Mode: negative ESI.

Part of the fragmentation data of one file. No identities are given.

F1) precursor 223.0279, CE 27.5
59.012 2
59.966 1
74.989 12
75.961 1
93.000 12
121.028 1
141.016 1
149.009 12
149.023 2
150.008 1
150.987 1
151.039 1
163.039 1
164.046 1
165.018 1
179.071 1
193.013 2
195.138 1
206.996 5
207.997 1
208.037 4
223.028 100

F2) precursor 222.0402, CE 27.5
65.997 7
69.033 2
69.931 3
109.028 2
111.044 2
118.029 14
123.008 23
125.024 5
135.008 2
136.016 4
139.003 4
141.018 5
146.024 4
149.024 3
151.039 21
152.011 2
155.034 4
163.002 4
166.998 22
167.034 22
169.013 8
182.021 100
183.025 5
190.014 7
195.029 49
196.033 3
204.029 2
222.040 34

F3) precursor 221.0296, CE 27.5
59.012 92
60.992 11
63.961 10
71.012 23
72.992 100
74.990 7
75.007 10
78.985 33
85.028 14
87.008 21
101.024 9
113.023 11
115.003 19
129.019 9
133.013 25
161.045 8
206.020 10

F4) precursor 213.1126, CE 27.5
151.112 12
169.123 100
170.126 7
213.113 15

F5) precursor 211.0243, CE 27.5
63.023 4
65.002 19
83.013 9
107.013 25
151.003 100
152.006 6
169.013 3
178.998 6
211.024 16

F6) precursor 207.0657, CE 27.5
105.033 5
133.028 38
149.023 2
164.047 3
177.018 13
192.042 100
193.046 7
207.066 17

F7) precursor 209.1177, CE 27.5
59.013 10
65.002 1
91.018 1
92.997 1
94.029 1
96.959 1
118.941 1
120.021 1
121.028 44
122.031 2
124.039 3
164.940 7
164.982 2
166.941 1
194.022 1
209.118 100

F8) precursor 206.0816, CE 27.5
58.028 36
70.029 14
72.008 5
91.054 7
147.044 38
148.047 2
164.071 100
165.074 6
206.082 37

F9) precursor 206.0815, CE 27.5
58.028 40
70.029 12
72.008 5
91.054 6
135.044 4
147.044 39
148.048 2
164.071 100
165.075 7
206.082 31

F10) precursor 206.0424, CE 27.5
58.005 8
59.012 58
68.997 14
70.948 7
71.012 32
72.992 38
73.028 9
75.007 20
84.992 6
85.028 9
87.007 83
99.007 24
100.987 9
101.023 12
103.002 14
112.987 17
115.003 11
116.006 10
117.018 6
129.018 30
130.998 100
142.998 6
144.006 14
145.013 54
149.045 11
157.014 22
189.040 9
206.043 24

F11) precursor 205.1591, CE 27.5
189.128 2
205.159 100

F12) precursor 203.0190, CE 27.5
57.033 2
59.012 4
60.992 3
69.033 66
71.013 42
72.992 7
75.008 6
79.018 3
83.013 2
85.028 10
87.008 14
95.013 7
97.028 89
98.032 2
99.008 4
103.919 2
104.976 2
111.008 4
113.023 3
115.003 11
123.008 4
127.003 2
129.018 5
141.018 27
148.953 2
159.029 3
203.019 100
